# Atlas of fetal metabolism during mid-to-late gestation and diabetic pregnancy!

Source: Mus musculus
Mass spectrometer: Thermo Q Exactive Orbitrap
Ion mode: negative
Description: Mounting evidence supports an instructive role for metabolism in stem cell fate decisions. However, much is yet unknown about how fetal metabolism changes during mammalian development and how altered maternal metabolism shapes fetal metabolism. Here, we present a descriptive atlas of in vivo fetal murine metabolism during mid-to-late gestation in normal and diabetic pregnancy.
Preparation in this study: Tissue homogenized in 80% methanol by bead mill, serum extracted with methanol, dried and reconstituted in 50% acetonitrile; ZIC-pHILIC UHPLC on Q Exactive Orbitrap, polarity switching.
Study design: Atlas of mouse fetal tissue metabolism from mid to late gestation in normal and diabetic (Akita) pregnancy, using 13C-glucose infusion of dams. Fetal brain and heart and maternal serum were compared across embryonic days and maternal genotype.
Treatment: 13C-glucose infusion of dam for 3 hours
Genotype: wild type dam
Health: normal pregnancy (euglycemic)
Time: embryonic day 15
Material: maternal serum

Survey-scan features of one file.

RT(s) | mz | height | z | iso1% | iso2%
270 | 301.9991 | 7.2e4 | - | - | -
270 | 322.1127 | 7.0e4 | - | - | -
270 | 215.0522 | 6.8e4 | - | - | -
270 | 238.1072 | 5.6e4 | - | - | -
270 | 175.0597 | 5.0e4 | - | - | -
270 | 213.1118 | 4.5e4 | - | - | -
270 | 236.0761 | 4.0e4 | - | - | -
270 | 130.0923 | 3.6e4 | - | - | -
270 | 315.0544 | 3.2e4 | - | - | -
270 | 220.1177 | 2.8e4 | - | - | -
270 | 148.0058 | 2.7e4 | - | - | -
270 | 279.2510 | 2.4e4 | - | - | -
274 | 89.0289 | 1.9e5 | - | - | -
274 | 130.0688 | 1.5e5 | - | - | -
274 | 149.0438 | 1.5e5 | - | - | -
274 | 158.1169 | 1.2e5 | - | - | -
274 | 181.0352 | 7.3e4 | - | - | -
274 | 220.0916 | 6.9e4 | - | - | -
274 | 150.0156 | 4.6e4 | - | - | -
274 | 339.1215 | 2.9e4 | - | - | -
274 | 94.9911 | 2.8e4 | - | - | -
274 | 286.0896 | 2.8e4 | - | - | -
274 | 142.9944 | 2.7e4 | - | - | -
274 | 183.1011 | 1.8e4 | - | - | -
277 | 308.0722 | 2.0e5 | 1 | 12 | -
277 | 306.0566 | 1.6e5 | - | - | -
277 | 264.1077 | 1.4e5 | - | - | -
277 | 256.0662 | 1.1e5 | - | - | -
277 | 144.9738 | 6.8e4 | - | - | -
277 | 200.1026 | 5.8e4 | - | - | -
277 | 334.0433 | 4.5e4 | - | - | -
277 | 302.0342 | 4.3e4 | - | - | -
277 | 93.0161 | 3.3e4 | - | - | -
280 | 217.0815 | 1.9e5 | - | - | -
280 | 130.1014 | 1.8e5 | - | - | -
280 | 300.1187 | 8.7e4 | - | - | -
280 | 251.0307 | 6.1e4 | - | - | -
280 | 218.0849 | 5.6e4 | - | - | -
280 | 293.1093 | 5.0e4 | - | - | -
280 | 213.0114 | 4.6e4 | - | - | -
280 | 259.0672 | 4.2e4 | - | - | -
280 | 280.0772 | 4.1e4 | - | - | -
280 | 101.9792 | 3.9e4 | - | - | -
280 | 166.0762 | 3.9e4 | - | - | -
280 | 130.0651 | 3.7e4 | - | - | -
280 | 123.9871 | 3.0e4 | - | - | -
280 | 249.1484 | 2.3e4 | - | - | -
280 | 134.9714 | 2.1e4 | - | - | -
280 | 184.0964 | 2.0e4 | - | - | -
283 | 273.0752 | 2.0e5 | - | - | -
283 | 130.0456 | 1.4e5 | - | - | -
283 | 130.0804 | 8.9e4 | - | - | -
283 | 179.0657 | 5.7e4 | - | - | -
283 | 298.0765 | 4.6e4 | - | - | -
283 | 373.0903 | 4.5e4 | - | - | -
283 | 236.0512 | 3.8e4 | - | - | -
283 | 444.1966 | 3.8e4 | - | - | -
283 | 231.0974 | 3.5e4 | - | - | -
283 | 339.9256 | 2.5e4 | - | - | -
283 | 160.9478 | 1.9e4 | - | - | -
286 | 156.0115 | 2.8e5 | - | - | -
286 | 130.0707 | 1.1e5 | - | - | -
286 | 130.1033 | 1.1e5 | - | - | -
286 | 310.0953 | 1.1e5 | 1 | 33 | -
286 | 112.0217 | 9.7e4 | - | - | -
286 | 283.1321 | 4.0e4 | - | - | -
286 | 175.0233 | 3.7e4 | - | - | -
286 | 218.0447 | 3.1e4 | - | - | -
289 | 250.0669 | 2.9e5 | 1 | 21 | 20
289 | 190.0810 | 9.0e4 | - | - | -
289 | 342.1212 | 8.2e4 | - | - | -
289 | 201.1117 | 8.1e4 | - | - | -
289 | 188.0348 | 7.9e4 | - | - | -
289 | 233.0200 | 6.4e4 | - | - | -
289 | 158.0182 | 4.4e4 | - | - | -
289 | 241.1069 | 4.2e4 | - | - | -
289 | 176.0550 | 3.5e4 | - | - | -
289 | 244.0307 | 3.0e4 | - | - | -
289 | 134.0806 | 2.8e4 | - | - | -
289 | 189.0865 | 2.7e4 | - | - | -
289 | 232.0246 | 2.7e4 | - | - | -
289 | 185.0552 | 2.1e4 | - | - | -
289 | 272.0489 | 1.8e4 | - | - | -
289 | 328.9735 | 1.4e4 | - | - | -
292 | 235.9523 | 3.4e5 | - | - | -
292 | 157.0149 | 9.0e4 | - | - | -
292 | 225.0752 | 7.9e4 | - | - | -
292 | 278.1233 | 7.2e4 | 1 | 24 | -
292 | 322.0074 | 5.6e4 | - | - | -
292 | 231.0220 | 4.2e4 | - | - | -
292 | 242.0504 | 3.2e4 | - | - | -
292 | 100.0388 | 3.1e4 | - | - | -
292 | 237.9491 | 3.0e4 | - | - | -
292 | 284.1433 | 2.4e4 | - | - | -
292 | 253.0772 | 2.4e4 | - | - | -
292 | 257.9235 | 2.0e4 | - | - | -
292 | 185.1532 | 1.6e4 | - | - | -
295 | 144.0286 | 4.4e5 | 1 | 14 | 8
295 | 126.0180 | 1.8e5 | 1 | 13 | -
295 | 317.0991 | 1.7e5 | - | - | -
295 | 203.1112 | 5.6e4 | - | - | -
295 | 406.1966 | 5.5e4 | - | - | -
295 | 209.0400 | 5.0e4 | - | - | -
295 | 236.9519 | 3.9e4 | - | - | -
295 | 127.0496 | 3.4e4 | - | - | -
295 | 182.9735 | 3.3e4 | - | - | -
295 | 153.0289 | 3.2e4 | - | - | -
295 | 137.0228 | 3.1e4 | - | - | -
295 | 329.1015 | 2.8e4 | - | - | -
295 | 253.0488 | 2.8e4 | - | - | -
295 | 269.0403 | 2.7e4 | - | - | -
295 | 102.0625 | 2.5e4 | - | - | -
295 | 82.0283 | 1.6e4 | - | - | -
298 | 225.0632 | 4.2e5 | 1 | 11 | -
298 | 414.1686 | 2.8e5 | 1 | 20 | -
298 | 320.1600 | 2.7e5 | 1 | 20 | -
298 | 429.1522 | 1.6e5 | - | - | -
298 | 288.0590 | 1.4e5 | - | - | -
298 | 203.0660 | 1.0e5 | - | - | -
298 | 96.9759 | 9.3e4 | - | - | -
298 | 407.1705 | 9.3e4 | - | - | -
298 | 216.0977 | 8.3e4 | - | - | -
298 | 266.0620 | 7.3e4 | - | - | -
298 | 91.0205 | 6.6e4 | - | - | -
298 | 524.2488 | 5.8e4 | - | - | -
298 | 377.0461 | 5.5e4 | - | - | -
298 | 265.0559 | 5.1e4 | - | - | -
298 | 182.0113 | 4.0e4 | - | - | -
298 | 139.0054 | 3.3e4 | - | - | -
298 | 392.1242 | 3.3e4 | - | - | -
298 | 142.0646 | 3.2e4 | - | - | -
302 | 284.0611 | 1.7e5 | 1 | 26 | -
302 | 283.0771 | 1.2e5 | - | - | -
302 | 254.0142 | 1.1e5 | - | - | -
302 | 209.9674 | 9.4e4 | - | - | -
302 | 142.9904 | 7.6e4 | - | - | -
302 | 351.0617 | 7.2e4 | - | - | -
302 | 241.0372 | 5.6e4 | - | - | -
302 | 116.0489 | 5.1e4 | - | - | -
302 | 176.0006 | 3.1e4 | - | - | -
302 | 279.0935 | 3.0e4 | - | - | -
302 | 204.0786 | 3.0e4 | - | - | -
302 | 166.0299 | 2.8e4 | - | - | -
302 | 134.0265 | 2.6e4 | - | - | -
305 | 126.9034 | 3.2e5 | - | - | -
305 | 223.0721 | 3.0e5 | - | - | -
305 | 224.0754 | 2.7e5 | - | - | -
305 | 298.9552 | 2.7e5 | - | - | -
305 | 227.0856 | 2.2e5 | - | - | -
305 | 336.0779 | 9.9e4 | - | - | -
305 | 130.0494 | 8.5e4 | - | - | -
305 | 145.0602 | 7.2e4 | - | - | -
305 | 125.9892 | 7.1e4 | - | - | -
305 | 315.0378 | 4.6e4 | - | - | -
305 | 305.0686 | 4.5e4 | - | - | -
305 | 230.1021 | 4.5e4 | - | - | -
305 | 203.0712 | 4.3e4 | - | - | -
305 | 272.9711 | 4.1e4 | - | - | -
305 | 106.9792 | 2.5e4 | - | - | -
308 | 347.0167 | 2.0e5 | - | - | -
308 | 425.1080 | 2.0e5 | - | - | -
308 | 80.9726 | 1.6e5 | - | - | -
308 | 387.1157 | 1.1e5 | - | - | -
308 | 137.0340 | 1.1e5 | - | - | -
308 | 124.9746 | 1.0e5 | - | - | -
308 | 187.0595 | 1.0e5 | - | - | -
308 | 284.0140 | 9.4e4 | - | - | -
308 | 346.0796 | 9.2e4 | - | - | -
308 | 225.0791 | 8.4e4 | - | - | -
308 | 125.0265 | 7.5e4 | - | - | -
308 | 124.9850 | 6.5e4 | - | - | -
308 | 316.1151 | 6.1e4 | - | - | -
308 | 424.1200 | 5.6e4 | - | - | -
308 | 337.0794 | 5.2e4 | - | - | -
308 | 203.1570 | 4.9e4 | - | - | -
308 | 347.0637 | 4.8e4 | - | - | -
308 | 185.0262 | 4.6e4 | - | - | -
308 | 162.0545 | 4.3e4 | - | - | -
308 | 124.9859 | 3.8e4 | - | - | -
308 | 425.1221 | 3.7e4 | - | - | -
308 | 437.1673 | 3.7e4 | - | - | -
308 | 167.0335 | 3.4e4 | - | - | -
308 | 132.1013 | 2.9e4 | - | - | -
308 | 164.9535 | 2.1e4 | - | - | -
308 | 256.0930 | 2.1e4 | - | - | -
308 | 264.0867 | 1.8e4 | - | - | -
311 | 421.1099 | 3.1e5 | 1 | 41 | 22
311 | 389.0839 | 1.8e5 | - | - | -
311 | 183.0276 | 1.5e5 | - | - | -
311 | 344.0735 | 1.4e5 | 1 | 24 | -
311 | 136.0387 | 1.3e5 | - | - | -
311 | 102.0180 | 9.3e4 | - | - | -
311 | 389.0476 | 8.4e4 | - | - | -
311 | 355.0532 | 5.7e4 | - | - | -
311 | 403.1108 | 5.4e4 | - | - | -
311 | 121.0490 | 4.1e4 | - | - | -
311 | 89.0013 | 4.1e4 | - | - | -
311 | 346.0894 | 4.1e4 | - | - | -
311 | 154.0493 | 3.6e4 | - | - | -
311 | 427.1296 | 3.3e4 | - | - | -
